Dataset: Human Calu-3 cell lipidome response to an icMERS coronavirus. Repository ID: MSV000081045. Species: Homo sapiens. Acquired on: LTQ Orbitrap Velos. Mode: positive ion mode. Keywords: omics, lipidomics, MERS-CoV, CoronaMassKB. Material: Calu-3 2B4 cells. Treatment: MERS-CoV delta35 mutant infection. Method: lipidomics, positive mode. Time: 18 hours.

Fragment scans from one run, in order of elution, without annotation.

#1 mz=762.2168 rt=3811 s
• 744.9401 [11]
• 621.6037 [10]
• 620.6636 [91]
• 619.7033 [8]
• 507.1307 [95]
• 506.1246 [71]
• 505.1478 [91]
• 504.2872 [24]
• 503.1399 [12]
• 433.1207 [40]
• 432.1220 [35]
• 431.1008 [57]
• 430.1238 [22]
• 429.0977 [16]
• 417.0624 [11]
• 359.0634 [9]
• 358.1750 [9]
• 357.0881 [20]
• 356.1487 [12]
• 355.0787 [8]
• 345.0267 [8]
• 343.9927 [10]
• 343.0253 [25]
• 342.0949 [8]
• 341.0854 [10]
• 302.0207 [7]
• 301.0585 [21]
• 300.0867 [13]
• 298.9783 [16]
• 285.0804 [24]
• 284.0246 [34]
• 283.0201 [100]
• 282.0250 [57]
• 281.0222 [70]
• 185.0532 [13]
• 184.0236 [77]

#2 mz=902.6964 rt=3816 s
• 885.8568 [3]
• 884.7837 [11]
• 883.8557 [5]
• 866.8767 [2]
• 846.5455 [7]
• 845.6196 [4]
• 844.8505 [6]
• 843.6556 [17]
• 842.6740 [37]
• 841.7454 [6]
• 761.6664 [21]
• 719.6815 [6]
• 717.8080 [2]
• 592.5909 [7]
• 520.5015 [3]
• 183.9515 [100]

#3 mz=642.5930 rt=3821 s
• 626.2714 [3]
• 625.6039 [60]
• 624.6907 [100]
• 612.6385 [2]
• 607.6246 [64]
• 606.6679 [7]
• 605.7203 [3]
• 584.5552 [7]
• 583.5822 [6]
• 582.5900 [3]
• 537.5920 [16]
• 530.3898 [2]
• 509.5048 [4]
• 495.5809 [2]
• 481.4099 [3]
• 456.4709 [8]
• 455.5524 [5]
• 454.4087 [2]
• 453.4907 [3]
• 425.5213 [2]
• 410.7158 [4]
• 399.4489 [3]
• 397.4056 [8]
• 383.4149 [10]
• 369.4113 [13]
• 355.3907 [5]
• 343.3625 [17]
• 342.3500 [28]
• 341.3414 [27]
• 340.3799 [19]
• 339.3162 [11]
• 313.3386 [2]
• 311.3658 [2]
• 309.3032 [2]
• 278.3476 [7]

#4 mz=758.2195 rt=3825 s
• 503.1083 [15]
• 475.0029 [7]
• 429.0889 [33]
• 420.3243 [14]
• 415.0374 [69]
• 400.9857 [5]
• 395.3522 [43]
• 392.2926 [9]
• 367.3210 [62]
• 364.2630 [6]
• 359.0291 [48]
• 355.0702 [59]
• 344.9765 [7]
• 341.0181 [61]
• 339.2898 [77]
• 326.9662 [5]
• 322.3471 [3]
• 313.2730 [3]
• 311.2587 [3]
• 299.0619 [65]
• 295.1035 [6]
• 294.3154 [2]
• 285.0104 [7]
• 281.0514 [100]
• 266.9988 [3]
• 239.0954 [14]
• 225.0431 [21]
• 223.0637 [4]
• 221.0846 [48]
• 207.0329 [8]
• 184.0735 [90]
• 167.0558 [5]
• 149.0450 [46]
• 147.0656 [13]

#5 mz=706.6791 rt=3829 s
• 580.3629 [76]
• 579.3599 [34]
• 454.2228 [44]
• 453.2191 [37]
• 328.0818 [8]
• 327.0780 [18]
• 264.2679 [4]
• 185.0766 [3]
• 184.0733 [100]

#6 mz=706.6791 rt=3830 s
• 689.8213 [5]
• 688.7676 [10]
• 648.6000 [12]
• 630.7191 [9]
• 607.7834 [2]
• 581.4074 [4]
• 580.4518 [100]
• 579.4775 [49]
• 454.2796 [6]
• 453.3369 [6]
• 184.0202 [11]

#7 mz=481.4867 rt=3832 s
• 427.4016 [68]
• 425.8034 [100]
• 308.3814 [4]
• 300.3661 [3]
• 265.3330 [3]
• 252.3069 [4]
• 237.2903 [3]
• 224.2727 [3]
• 206.2574 [3]
• 181.2355 [4]
• 135.1809 [4]

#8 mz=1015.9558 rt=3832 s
• 998.8055 [24]
• 997.8549 [100]
• 980.9210 [9]
• 980.0275 [11]
• 969.9151 [7]
• 962.0618 [8]
• 958.9133 [10]
• 957.8932 [12]
• 956.6815 [25]
• 955.9415 [40]
• 954.0178 [8]
• 945.0477 [10]
• 941.6941 [12]
• 931.6097 [10]
• 930.6739 [8]
• 927.9068 [9]
• 913.6918 [9]
• 896.0749 [11]
• 863.8194 [7]
• 851.6514 [7]
• 841.7994 [12]
• 840.6633 [14]
• 734.8011 [8]
• 713.6760 [12]
• 711.8143 [9]
• 709.7056 [8]
• 708.5759 [35]
• 707.5575 [14]
• 645.7365 [9]
• 628.5087 [9]
• 520.5881 [25]
• 519.5339 [10]
• 518.7850 [8]
• 496.7406 [18]
• 428.1771 [17]
• 411.7618 [13]

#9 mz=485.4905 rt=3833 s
• 468.4200 [33]
• 467.4243 [100]
• 444.7142 [23]
• 357.3858 [26]
• 265.9725 [31]
• 187.1116 [78]
• 183.8446 [26]
• 181.1581 [26]
• 159.0815 [31]
• 135.8495 [24]
• 135.1158 [27]
• 135.0811 [34]

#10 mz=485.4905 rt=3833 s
• 483.3036 [11]
• 468.3924 [41]
• 467.3647 [100]
• 449.6750 [7]
• 429.3846 [10]
• 427.3469 [8]
• 413.4366 [7]
• 411.3141 [7]
• 403.2932 [4]
• 397.2804 [4]
• 387.3857 [4]
• 365.7579 [4]
• 353.2468 [8]
• 337.4195 [5]
• 331.2925 [5]
• 325.2666 [5]
• 315.2641 [5]
• 311.2879 [6]
• 301.2143 [4]
• 297.2979 [6]
• 291.2195 [3]
• 275.2564 [5]
• 253.3047 [4]
• 239.0473 [4]
• 222.1927 [3]
• 215.1747 [4]
• 205.2567 [4]
• 196.9771 [3]
• 195.1118 [5]
• 191.1732 [12]
• 187.1014 [7]
• 179.0864 [5]
• 173.0587 [3]
• 163.0328 [4]
• 141.0811 [5]
• 134.9609 [3]

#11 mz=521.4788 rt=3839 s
• 504.5443 [15]
• 503.5676 [100]
• 502.6010 [15]
• 479.5253 [9]
• 471.5722 [26]
• 467.7597 [9]
• 463.5162 [8]
• 461.4594 [10]
• 449.5447 [40]
• 431.5010 [17]
• 265.2863 [8]
• 264.2771 [8]

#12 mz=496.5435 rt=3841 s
• 440.2939 [22]
• 296.3695 [60]
• 268.3145 [100]
• 240.2714 [42]

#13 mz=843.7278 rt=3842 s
• 825.8016 [14]
• 783.7446 [3]
• 719.7864 [3]
• 718.6635 [2]
• 183.9995 [100]

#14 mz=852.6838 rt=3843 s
• 809.6510 [5]
• 808.6558 [3]
• 793.6278 [60]
• 792.6611 [64]
• 791.7052 [5]
• 711.7040 [100]
• 710.9876 [6]
• 669.6953 [3]
• 183.9624 [76]

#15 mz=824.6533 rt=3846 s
• 824.6547 [9]
• 781.5721 [5]
• 766.5768 [4]
• 765.5765 [100]
• 683.5948 [26]
• 661.6133 [28]
• 641.5852 [28]
• 619.6024 [54]
• 441.2379 [2]
• 265.2529 [2]
• 184.0734 [43]
• 164.0085 [27]
• 146.9819 [66]
• 120.9662 [15]
• 111.1168 [2]
• 97.1011 [2]
• 95.0854 [2]

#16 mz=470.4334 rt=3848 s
• 451.5495 [27]
• 330.3354 [29]
• 329.3139 [100]
• 270.3159 [52]

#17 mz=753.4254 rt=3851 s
• 736.3082 [28]
• 735.1491 [2]
• 379.4205 [100]
• 378.7375 [6]
• 361.3810 [40]
• 340.0204 [23]

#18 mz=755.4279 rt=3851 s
• 738.3444 [59]
• 737.2456 [8]
• 736.4164 [2]
• 735.2916 [2]
• 695.4269 [3]
• 381.4309 [79]
• 379.3733 [100]
• 363.4042 [24]
• 362.3863 [17]
• 342.1022 [18]
• 341.1561 [4]
• 340.0871 [18]

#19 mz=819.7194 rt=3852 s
• 801.8389 [14]
• 760.7306 [2]
• 759.7723 [5]
• 186.0032 [10]
• 184.9954 [28]
• 184.0182 [100]

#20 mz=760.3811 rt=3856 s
• 760.3865 [35]
• 184.0733 [100]

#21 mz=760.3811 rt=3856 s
• 619.7417 [7]
• 504.9125 [3]
• 496.4487 [2]
• 184.0574 [100]

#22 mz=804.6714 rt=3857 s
• 680.7124 [3]
• 185.9758 [3]
• 184.9697 [18]
• 184.0021 [100]

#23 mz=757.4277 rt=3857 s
• 740.5939 [48]
• 739.8339 [79]
• 738.8567 [28]
• 722.9469 [5]
• 721.8042 [7]
• 715.8956 [8]
• 713.6418 [5]
• 711.9390 [14]
• 700.7108 [5]
• 699.7944 [11]
• 698.6833 [15]
• 697.7205 [46]
• 696.9459 [11]
• 695.7960 [5]
• 683.6536 [8]
• 654.6353 [5]
• 627.4668 [9]
• 616.6129 [6]
• 599.8011 [5]
• 579.8517 [6]
• 573.5292 [6]
• 483.6693 [6]
• 432.4702 [9]
• 420.5091 [5]
• 418.3181 [7]
• 392.4077 [8]
• 391.1755 [6]
• 382.6622 [18]
• 381.4304 [100]
• 380.4334 [74]
• 379.4119 [15]
• 343.2008 [7]
• 342.0881 [29]
• 341.1545 [7]
• 340.1230 [8]
• 203.2432 [5]

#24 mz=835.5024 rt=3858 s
• 776.5926 [37]
• 748.4963 [41]
• 676.9307 [4]
• 658.9099 [4]
• 652.6005 [92]
• 650.5228 [7]
• 499.9687 [4]
• 475.3743 [5]
• 471.0243 [4]
• 448.3573 [5]
• 422.0407 [3]
• 388.2950 [13]
• 387.2900 [13]
• 362.2769 [7]
• 361.2748 [10]
• 360.2581 [5]
• 346.9545 [3]
• 270.8624 [4]
• 210.1448 [3]
• 207.9982 [21]
• 198.2321 [3]
• 185.0768 [13]
• 184.0734 [100]
• 165.8334 [3]
• 146.9818 [13]
• 133.1015 [6]
• 131.0861 [4]
• 119.0850 [5]
• 109.1009 [4]
• 105.9305 [3]
• 97.8690 [3]
• 95.9224 [4]
• 92.0268 [3]

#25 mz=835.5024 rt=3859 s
• 818.7683 [6]
• 817.7417 [35]
• 816.8471 [5]
• 806.6293 [5]
• 792.6249 [9]
• 791.6644 [4]
• 779.7090 [4]
• 777.6125 [4]
• 776.6467 [100]
• 775.7988 [13]
• 774.9416 [4]
• 748.5717 [37]
• 747.4420 [7]
• 737.4750 [3]
• 711.7673 [4]
• 694.8105 [7]
• 655.7534 [2]
• 652.7039 [6]
• 650.6164 [8]
• 628.6656 [2]
• 477.4570 [38]
• 476.4380 [33]
• 475.4073 [52]
• 474.4920 [48]
• 449.3699 [28]
• 448.4379 [35]
• 447.7111 [2]
• 436.4880 [6]
• 435.3743 [3]
• 388.3504 [10]
• 387.2425 [6]
• 362.2935 [7]
• 361.3142 [6]
• 360.3698 [4]
• 359.2974 [5]
• 184.0162 [6]

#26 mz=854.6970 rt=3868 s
• 837.6812 [2]
• 836.7214 [13]
• 836.0204 [3]
• 795.7163 [7]
• 794.6931 [7]
• 713.7094 [67]
• 712.8282 [9]
• 711.6760 [4]
• 184.9554 [5]
• 183.9677 [100]

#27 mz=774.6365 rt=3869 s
• 756.7668 [8]
• 755.8491 [4]
• 731.5956 [5]
• 714.7510 [2]
• 633.6957 [33]
• 390.3394 [3]
• 184.0077 [100]

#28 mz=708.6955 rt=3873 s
• 705.7640 [9]
• 683.1772 [10]
• 667.2372 [79]
• 622.2702 [8]
• 607.3954 [35]
• 602.9534 [11]
• 582.3692 [100]
• 581.3640 [40]
• 580.3687 [13]
• 551.3334 [42]
• 514.8892 [18]
• 495.2630 [14]
• 456.2242 [26]
• 455.2245 [59]
• 454.2191 [19]
• 407.8796 [11]
• 345.7673 [9]
• 342.2157 [15]
• 185.0774 [13]
• 184.0736 [86]
• 167.8946 [8]
• 144.0005 [9]
• 100.1120 [14]

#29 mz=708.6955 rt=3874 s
• 708.7049 [100]
• 692.5782 [3]
• 691.6974 [58]
• 690.7617 [49]
• 690.1213 [8]
• 676.6992 [3]
• 673.6481 [4]
• 672.7732 [5]
• 668.4776 [6]
• 667.2984 [40]
• 665.6893 [3]
• 664.6964 [3]
• 663.5602 [25]
• 662.9460 [6]
• 661.8256 [4]
• 653.6128 [22]
• 652.7076 [6]
• 650.7181 [17]
• 649.9268 [9]
• 648.7653 [6]
• 611.7227 [2]
• 609.5588 [3]
• 607.5757 [4]
• 597.5961 [3]
• 585.6583 [9]
• 584.5751 [6]
• 583.5858 [3]
• 582.4318 [44]
• 581.4468 [34]
• 580.4316 [10]
• 563.6485 [8]
• 456.3442 [3]
• 455.2606 [4]
• 454.3156 [4]
• 437.2993 [3]
• 342.1824 [2]

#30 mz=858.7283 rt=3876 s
• 841.6177 [15]
• 840.6910 [57]
• 828.5266 [3]
• 822.7343 [4]
• 816.7354 [14]
• 815.6089 [100]
• 812.8671 [3]
• 800.7101 [8]
• 799.6918 [14]
• 798.8618 [17]
• 798.1517 [3]
• 796.9647 [2]
• 784.8522 [3]
• 772.6336 [5]
• 771.6892 [14]
• 770.9218 [6]
• 760.7241 [3]
• 735.7069 [7]
• 718.6683 [2]
• 717.5961 [19]
• 678.7375 [4]
• 677.6997 [2]
• 674.7314 [4]
• 673.5800 [21]
• 659.6800 [7]
• 602.3322 [4]
• 496.3363 [7]
• 483.3704 [4]
• 480.0233 [2]
• 474.3558 [23]
• 470.3160 [2]
• 465.3285 [7]
• 385.2097 [4]
• 195.0216 [2]
• 184.9375 [3]
• 183.9154 [21]

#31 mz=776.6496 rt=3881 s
• 758.7871 [6]
• 757.8365 [2]
• 652.7061 [2]
• 635.7883 [3]
• 591.6307 [8]
• 392.3435 [7]
• 185.0234 [4]
• 184.0163 [100]

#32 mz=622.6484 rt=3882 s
• 605.7323 [12]
• 604.7581 [100]
• 603.7693 [35]
• 538.6772 [3]
• 355.4279 [7]
• 338.4099 [12]
• 337.4186 [23]
• 327.3664 [7]
• 323.3800 [15]
• 310.3626 [14]
• 309.3786 [20]
• 300.3354 [4]
• 269.3000 [5]
• 268.3105 [6]
• 267.2760 [12]
• 185.0622 [4]

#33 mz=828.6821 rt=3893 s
• 810.8214 [3]
• 769.7585 [2]
• 687.7031 [34]
• 666.7508 [11]
• 183.9806 [100]

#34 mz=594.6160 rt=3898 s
• 577.5822 [7]
• 576.6500 [21]
• 356.3916 [7]
• 328.3495 [17]
• 323.3072 [57]
• 310.3037 [5]
• 309.3202 [6]
• 300.3057 [13]
• 295.2610 [100]
• 272.2675 [5]
• 267.2435 [81]
• 239.1903 [28]

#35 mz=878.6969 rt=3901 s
• 860.9296 [5]
• 860.0365 [3]
• 835.8181 [2]
• 819.7225 [39]
• 818.7333 [57]
• 817.8642 [6]
• 796.7430 [2]
• 755.6646 [2]
• 737.7343 [23]
• 695.8207 [4]
• 592.5751 [3]
• 184.0003 [100]

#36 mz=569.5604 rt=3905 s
• 560.8099 [11]
• 553.5652 [7]
• 552.5275 [59]
• 551.6068 [100]
• 550.7253 [75]
• 540.6564 [5]
• 533.5639 [9]
• 527.7997 [6]
• 523.6275 [4]
• 520.6259 [4]
• 519.7032 [7]
• 513.4781 [11]
• 511.4188 [10]
• 510.3860 [4]
• 509.4355 [14]
• 495.4465 [5]
• 485.4469 [4]
• 470.3829 [4]
• 457.3373 [9]
• 455.4511 [3]
• 443.5099 [4]
• 429.2141 [12]
• 397.3591 [4]
• 324.3908 [5]
• 301.3348 [6]
• 300.3425 [5]
• 296.2382 [3]
• 289.0810 [4]
• 281.2544 [4]
• 269.2292 [4]
• 268.2823 [4]
• 219.2404 [5]
• 215.0958 [5]
• 194.9987 [3]
• 191.2421 [5]
• 149.1129 [4]

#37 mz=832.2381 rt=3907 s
• 429.0891 [5]
• 418.9962 [3]
• 415.0374 [24]
• 400.9849 [13]
• 359.0290 [20]
• 355.0703 [100]
• 344.9770 [9]
• 341.0182 [27]
• 326.9662 [6]
• 299.0619 [33]
• 295.1037 [2]
• 285.0101 [22]
• 281.0515 [48]
• 266.9993 [12]
• 239.0955 [16]
• 225.0432 [17]
• 221.0847 [50]
• 207.0325 [7]
• 185.0770 [3]
• 184.0735 [25]
• 167.9798 [3]
• 167.0557 [3]
• 149.0451 [31]
• 147.0658 [10]

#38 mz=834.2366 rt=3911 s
• 791.5936 [11]
• 417.0350 [22]
• 416.0375 [12]
• 415.0369 [18]
• 402.9832 [8]
• 400.9840 [8]
• 361.0266 [11]
• 360.0298 [8]
• 359.0285 [18]
• 357.0678 [68]
• 356.0705 [52]
• 355.0701 [100]
• 344.9765 [7]
• 343.0154 [15]
• 342.0188 [10]
• 341.0176 [24]
• 301.0591 [16]
• 300.0626 [13]
• 299.0616 [40]
• 287.0073 [9]
• 285.0096 [21]
• 283.0489 [18]
• 282.0517 [18]
• 281.0512 [54]
• 266.9995 [12]
• 239.0951 [17]
• 225.0430 [21]
• 223.0807 [15]
• 222.0852 [14]
• 221.0845 [64]
• 207.0322 [7]
• 184.0734 [14]
• 164.0084 [14]
• 149.0449 [45]
• 147.0656 [14]
• 120.9661 [10]

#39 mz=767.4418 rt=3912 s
• 750.5035 [19]
• 749.8163 [14]
• 748.9830 [5]
• 723.6650 [2]
• 711.7290 [4]
• 708.6981 [11]
• 707.6141 [17]
• 669.6675 [9]
• 668.7803 [5]
• 647.7001 [6]
• 646.7254 [5]
• 643.7257 [3]
• 642.6964 [6]
• 626.6031 [4]
• 620.7179 [5]
• 393.4144 [100]
• 375.4248 [42]
• 340.0264 [21]
• 184.0186 [4]

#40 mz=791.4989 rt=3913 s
• 774.5754 [9]
• 773.9148 [10]
• 772.7524 [6]
• 731.6106 [4]
• 693.6940 [7]
• 671.7844 [3]
• 667.6872 [10]
• 650.7269 [8]
• 649.6848 [13]
• 648.7925 [3]
• 645.6681 [6]
• 606.6390 [66]
• 605.6473 [10]
• 435.4692 [100]
• 417.4421 [51]
• 321.9747 [22]
• 184.9723 [3]
• 183.9710 [17]
